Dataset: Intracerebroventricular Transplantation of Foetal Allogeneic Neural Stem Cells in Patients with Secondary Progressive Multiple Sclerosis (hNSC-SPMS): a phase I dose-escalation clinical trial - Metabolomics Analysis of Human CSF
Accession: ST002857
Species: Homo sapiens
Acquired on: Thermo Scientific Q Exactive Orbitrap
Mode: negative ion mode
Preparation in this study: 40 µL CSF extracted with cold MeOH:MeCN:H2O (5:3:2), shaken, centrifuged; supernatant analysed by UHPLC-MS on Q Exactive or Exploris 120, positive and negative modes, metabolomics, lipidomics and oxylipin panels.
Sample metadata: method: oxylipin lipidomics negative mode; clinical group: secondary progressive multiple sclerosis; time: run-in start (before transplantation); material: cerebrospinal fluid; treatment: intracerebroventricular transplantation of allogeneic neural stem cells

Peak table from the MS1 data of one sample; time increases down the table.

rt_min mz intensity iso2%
5.20 570.0677 2.2e4 -
5.20 635.0568 2.1e4 -
5.20 523.0621 3.0e5 26
5.20 271.2280 7.3e4 -
5.20 559.0386 4.6e4 72
5.20 451.0227 2.1e4 -
5.20 591.0496 2.0e4 -
5.21 500.0903 2.5e4 -
5.22 733.1372 1.3e5 43
5.22 531.3174 5.2e4 -
5.22 723.1082 3.3e4 64
5.22 351.2211 2.7e4 -
5.22 687.1326 2.1e4 -
5.24 233.0279 2.0e4 -
5.24 363.2214 2.0e4 -
5.25 387.0610 2.9e5 16
5.25 657.1600 3.7e4 -
5.25 353.2155 3.0e4 -
5.25 573.0904 6.4e4 63
5.26 475.3642 3.3e4 -
5.27 519.1033 9.6e4 -
5.29 312.5015 2.6e5 -
5.29 118.9611 1.4e5 -
5.29 131.0700 1.0e5 -
5.29 129.0545 7.6e4 -
5.29 133.0676 1.3e5 -
5.29 143.0451 8.9e4 -
5.29 225.7565 8.8e4 -
5.30 301.0407 1.9e5 -
5.30 221.0485 1.7e5 -
5.30 103.0387 1.5e5 -
5.30 265.1474 1.5e5 -
5.30 242.0386 1.3e5 -
5.30 301.0054 1.3e5 -
5.30 607.4699 1.2e5 -
5.30 126.0548 7.9e4 -
5.30 136.0466 3.0e5 -
5.30 150.9876 1.8e5 -
5.30 167.0191 1.7e5 -
5.30 422.1903 1.5e5 -
5.30 139.0058 1.5e5 -
5.30 284.0849 1.3e5 -
5.30 598.1302 1.2e5 -
5.30 282.9943 1.1e5 -
5.30 106.0397 6.6e4 -
5.31 656.1598 1.1e5 -
5.31 553.1094 2.0e5 -
5.31 313.6562 1.4e5 -
5.32 391.0190 1.6e5 -
5.32 165.2608 5.8e4 -
5.32 495.0483 1.3e5 -
5.32 377.0035 1.1e5 -
5.33 567.0883 2.5e5 40
5.33 531.0462 9.5e4 -
5.33 575.0696 8.9e4 55
5.33 312.1720 7.3e4 -
5.33 649.0888 6.9e4 -
5.33 419.0508 6.5e4 -
5.33 171.0265 6.4e4 -
5.33 517.0304 4.9e4 -
5.33 433.0112 1.4e5 -
5.33 451.0227 6.2e4 -
5.33 433.0286 5.4e4 -
5.33 304.9645 5.2e4 -
5.33 167.0816 2.5e4 -
5.34 493.0693 1.1e5 -
5.34 732.0675 4.0e4 -
5.34 743.1395 3.8e4 -
5.34 595.1011 1.2e5 -
5.34 731.1778 4.8e4 -
5.34 151.0502 4.5e4 -
5.34 121.0282 3.7e4 -
5.34 187.0968 3.5e4 -
5.34 182.0815 2.7e4 -
5.34 171.0654 2.4e4 -
5.35 431.0325 1.7e5 -
5.35 180.9722 4.2e4 -
5.35 125.0344 2.8e4 -
5.35 211.0632 2.6e4 -
5.35 570.0873 2.5e4 -
5.35 169.0973 2.5e4 -
5.35 132.0555 2.3e4 -
5.36 300.0253 2.9e5 -
5.36 301.0231 2.3e5 -
5.36 312.5056 4.2e4 -
5.36 164.8204 3.1e4 -
5.36 302.0226 2.5e4 -
5.36 142.0498 2.0e4 -
5.36 557.0593 3.9e4 -
5.36 185.0423 2.6e4 -
5.36 601.1115 2.6e4 -
5.36 203.0594 2.2e4 -
5.36 292.9864 2.0e4 -
5.37 120.0554 5.3e4 -
5.37 317.1061 5.2e4 -
5.37 559.0567 2.8e4 -
5.37 157.0972 2.6e4 -
5.37 112.0390 2.1e4 -
5.37 144.0654 2.0e4 -
5.38 143.0702 3.9e4 -
5.38 165.0658 2.5e4 -
5.38 113.0707 1.3e5 -
5.38 149.0709 3.6e4 -
5.39 524.0810 8.7e4 -
5.39 643.1407 4.3e4 -
5.39 318.9801 3.7e4 -
5.39 491.0900 3.0e4 -
5.39 216.1235 2.4e4 -
5.40 509.0641 2.5e5 27
5.40 391.0193 1.6e5 17
5.40 589.0869 1.4e5 63
5.40 531.0463 1.3e5 25
5.40 553.1092 9.8e4 33
5.40 433.0663 9.1e4 -
5.40 659.0268 7.2e4 -
5.40 690.0931 6.6e4 -
5.40 467.0519 6.1e4 -
5.40 535.0983 5.5e4 42
5.40 437.0251 4.3e4 -
5.40 453.1623 4.2e4 -
5.40 527.0202 4.1e4 -
5.40 154.0863 3.6e4 -
5.40 663.0559 3.0e4 -
5.40 689.0299 2.9e4 -
5.40 108.0441 2.7e4 -
5.40 616.1045 2.4e4 -
5.40 125.0707 2.4e4 -
5.40 361.0268 2.2e4 -
5.40 664.0547 2.1e4 -
5.40 479.0720 2.0e4 -
5.40 667.0480 2.8e5 36
5.40 418.9586 1.6e5 22
5.40 689.0924 8.6e4 -
5.40 662.0560 4.3e4 -
5.40 735.0353 4.2e4 42
5.40 576.9963 3.5e4 -
5.40 703.1083 2.3e4 -
5.41 713.0530 1.1e5 37
5.41 759.0433 7.1e4 60
5.41 683.0922 2.2e4 -
5.41 497.0928 1.1e5 -
5.41 222.6786 7.8e4 -
5.41 238.6718 7.2e4 -
5.41 659.0816 2.7e4 -
5.41 655.0680 2.4e4 -
5.43 439.2831 4.0e4 -
5.43 123.0550 3.9e4 -
5.44 591.0495 5.3e4 28
5.44 773.0945 2.8e4 46
5.44 569.0672 2.7e4 38
5.45 595.1014 2.5e5 34
5.45 433.0110 1.7e5 25
5.45 649.0888 1.4e5 71
5.45 493.0695 1.3e5 25
5.45 451.0227 1.3e5 25
5.45 271.2279 9.6e4 -
5.45 137.0263 6.2e4 -
5.45 659.4014 4.7e4 -
5.45 505.0510 4.7e4 39
5.45 573.0899 3.2e4 -
5.45 369.3008 2.9e4 -
5.45 654.4589 2.1e4 -
5.45 541.1424 2.0e4 -
5.45 457.3173 3.4e4 -
5.45 537.1140 2.9e4 -
5.45 575.0876 2.3e4 -
5.47 227.2012 9.3e4 -
5.47 295.1892 3.7e4 -
5.48 490.9962 1.7e5 24
5.48 641.1070 3.6e4 45
5.48 755.1329 3.5e4 -
5.48 489.2777 3.1e4 -
5.48 301.0300 2.1e4 -
5.48 707.0767 2.9e5 77
5.48 739.0877 1.4e5 45
5.48 717.1052 9.7e4 46
5.48 649.0357 7.8e4 40
5.48 734.0956 6.4e4 -
5.48 735.0958 5.5e4 21
5.48 233.0279 4.6e4 -
5.48 761.1322 3.8e4 54
5.48 307.0470 3.5e4 -
5.48 672.9190 3.0e4 -
5.48 165.2611 2.8e4 -
5.48 313.6569 2.2e4 -
5.48 616.0742 2.0e4 -
5.48 775.1837 2.0e4 -
5.49 721.1287 1.4e5 78
5.49 137.0264 6.3e4 -
5.49 238.6717 4.4e4 -
5.49 159.0084 3.5e4 -
5.49 748.1468 2.3e4 -
5.50 224.0321 9.2e4 -
5.50 222.6785 5.8e4 -
5.50 597.0803 3.8e4 -
5.50 598.0805 2.4e4 -
5.50 568.3621 6.2e4 -
5.51 685.4175 2.3e4 -
5.52 327.2330 1.2e5 -
5.52 659.0268 1.0e5 51
5.52 691.4277 4.3e4 -
5.52 395.2202 2.4e4 -
5.52 157.0108 9.9e4 -
5.52 731.0668 7.7e4 51
5.52 256.2361 5.2e4 -
5.52 585.5100 4.3e4 -
5.52 643.0856 3.1e4 -
5.52 343.0527 2.4e4 -
5.52 470.1979 2.3e4 -
5.53 116.9195 2.7e4 -
5.53 613.5414 2.4e4 -
5.53 358.0136 2.4e4 -
5.54 297.2436 6.1e4 -
5.54 656.0689 3.3e4 -
5.54 299.2589 3.2e4 -
5.54 583.0280 3.1e4 -
5.54 613.0759 2.6e5 34
5.54 655.0681 4.1e4 -
5.54 717.4438 3.1e4 -
5.54 659.0816 3.0e4 -
5.54 439.1527 2.0e4 -
5.55 499.0897 5.8e4 -
5.55 649.0546 5.8e4 67
5.55 302.0223 4.1e4 -
5.55 433.0298 3.6e4 -
5.56 301.0231 2.9e5 -
5.56 282.9950 1.0e5 -
5.56 303.0199 2.0e4 -
5.56 374.0630 4.9e4 -
5.57 739.0875 2.2e5 34
5.57 557.0595 1.9e5 62
5.57 785.0924 1.1e5 52
5.57 240.0634 1.0e5 -
5.57 649.0350 8.7e4 41
5.57 755.1327 5.6e4 42
5.57 641.1071 4.6e4 37
5.57 561.0540 3.0e4 -
5.57 654.0894 2.9e4 -
5.57 388.0976 2.7e4 -
5.57 589.0698 2.4e4 -
5.57 448.0826 2.2e4 -
5.57 129.9745 2.0e4 -
5.57 761.1325 2.6e5 47
5.57 734.0959 1.4e5 51
5.57 446.0851 1.3e5 -
5.57 723.1283 7.4e4 37
5.57 457.3172 6.0e4 -
5.57 163.0605 5.0e4 -
5.57 775.1471 5.0e4 58
5.57 759.1143 4.3e4 -
5.57 669.2788 4.1e4 -
5.57 740.1216 3.6e4 59
5.57 627.0555 3.5e4 -
5.57 525.0777 3.5e4 -
5.57 775.1839 2.7e4 65
5.57 565.0162 2.0e4 -
5.58 657.0470 9.1e4 41
5.58 611.1146 5.5e4 30
5.58 159.9779 2.6e4 -
5.58 729.0865 2.6e4 -
5.58 160.9727 2.0e4 -
5.59 213.1491 4.0e4 -
5.59 474.1917 3.3e4 -
5.59 227.1650 2.8e4 -
5.59 165.0184 2.0e4 -
5.60 537.1138 2.2e5 29
5.60 375.0243 2.0e5 -
5.60 451.0584 6.4e4 -
5.60 573.0904 6.4e4 -
5.60 429.1951 6.1e4 -
5.60 421.0294 6.1e4 -
5.60 519.1032 4.8e4 -
5.60 510.0100 4.4e4 -
5.60 515.0515 4.2e4 -
5.60 511.0070 3.3e4 -
5.60 659.5467 2.8e4 -
5.60 241.1806 2.7e4 -
5.60 645.0657 2.7e4 -
5.60 584.1189 2.5e4 -
5.60 469.1607 2.1e4 -
5.60 475.1599 4.6e4 -
5.60 418.9592 4.3e4 -
5.60 377.0211 3.9e4 -
5.60 199.1333 3.6e4 -
5.61 112.9842 2.9e5 -
5.61 473.2814 2.3e5 -
5.61 269.2122 1.0e5 -
5.61 470.1979 9.9e4 -
5.61 667.5331 8.7e4 -
5.61 725.0873 6.5e4 -
5.61 191.0190 5.8e4 -
5.61 100.9322 2.8e5 -
5.61 323.2204 8.1e4 -
5.61 253.2171 6.0e4 -
5.62 579.1805 1.1e5 -
5.62 326.1876 9.6e4 -
5.62 355.0321 7.2e4 -
5.63 505.9428 2.9e5 -
5.63 120.8254 1.8e5 -
5.63 653.0885 1.8e5 -
5.63 537.1327 1.7e5 -
5.63 431.1228 1.6e5 -
5.63 460.8457 1.6e5 -
5.63 525.1115 1.5e5 -
5.63 103.0386 1.2e5 -
5.63 550.1309 1.1e5 -
5.63 643.0848 8.4e4 -
5.63 302.9849 7.7e4 -
5.63 281.0157 2.9e5 -
5.63 461.3916 2.6e5 -
5.63 283.2642 2.6e5 -
5.63 393.0700 2.3e5 -
5.63 639.1277 2.0e5 -
5.63 633.0567 2.0e5 -
5.63 208.9756 1.9e5 -
5.63 301.0057 1.9e5 -
5.63 115.4045 1.7e5 -
5.63 549.1311 1.7e5 -
5.63 640.1286 1.7e5 -
5.63 462.3958 1.3e5 -
5.63 538.1311 1.0e5 -
5.63 120.9595 9.0e4 -
5.63 241.2168 8.2e4 -
5.63 145.0494 7.9e4 -
5.63 120.9416 7.8e4 -
5.63 283.9942 7.6e4 -
5.63 375.0588 6.6e4 -
5.64 339.0023 2.4e5 -
5.64 284.9741 1.4e5 -
5.64 377.0032 9.5e4 -
5.64 419.0515 8.0e4 -
5.64 121.0930 5.4e4 -
5.64 524.1091 3.1e5 -
5.64 635.0543 1.2e5 -
5.64 338.9910 7.9e4 -
5.65 529.1036 1.6e5 -
5.65 560.1478 9.1e4 -
5.65 449.0441 1.9e5 -
5.65 579.1801 6.8e4 -
5.66 491.0905 1.3e5 -
5.66 525.0765 1.1e5 -
5.66 134.8934 7.6e4 -
5.66 495.0481 7.0e4 -
5.67 513.1183 9.1e4 -
5.67 537.0775 8.0e4 -
5.67 530.1360 5.7e4 -
5.67 372.0513 4.6e4 -
5.67 725.0862 2.6e5 77
5.67 367.2640 7.9e4 -
5.68 509.0103 1.6e5 -
5.68 165.2605 1.6e5 -
5.68 312.4982 1.3e5 -
5.68 510.0108 9.3e4 -
5.68 117.9273 3.5e4 -
5.68 211.0457 1.1e5 -
5.69 699.1861 2.4e5 -
5.69 707.0755 1.4e5 92
5.69 717.1055 1.1e5 -
5.69 133.0678 1.0e5 -
5.69 490.9967 9.8e4 -
5.69 103.0387 7.7e4 -
5.69 150.9878 5.9e4 -
5.69 265.1476 5.1e4 -
5.69 761.1310 4.3e4 -
5.69 361.0802 4.2e4 -
5.69 311.2014 3.6e4 -
5.69 315.0573 2.7e5 15
5.69 300.0429 2.1e5 -
5.69 136.0466 2.0e5 -
5.69 700.1866 1.8e5 24
5.69 167.0191 1.7e5 -
5.69 581.0494 1.7e5 34
5.69 285.0648 1.6e5 -
5.69 672.1476 1.3e5 57
5.69 210.0658 1.1e5 -
5.69 301.0410 8.8e4 -
5.69 713.2001 8.8e4 -
5.69 243.0530 8.8e4 -
5.69 169.0336 6.5e4 -
5.69 207.0872 5.8e4 -
5.69 489.2782 5.0e4 -
5.69 422.1904 4.6e4 -
5.69 715.2007 4.3e4 -
5.70 313.6557 1.5e5 -
5.70 283.0856 7.2e4 -
5.70 227.0216 5.8e4 -
5.70 378.2762 5.4e4 -
5.70 641.1071 5.4e4 -
5.70 118.9609 4.5e4 -
5.71 745.1168 1.1e5 -
5.71 747.1176 6.3e4 -
5.71 131.0350 4.9e4 -
5.72 162.8925 3.1e4 -
5.72 375.0243 2.8e4 -
5.72 160.8917 2.1e4 -
5.73 789.0502 2.8e4 -
5.73 159.8928 2.1e4 -
5.73 521.1367 1.7e5 23
5.73 613.0757 1.5e5 41
5.74 795.1476 2.0e5 69
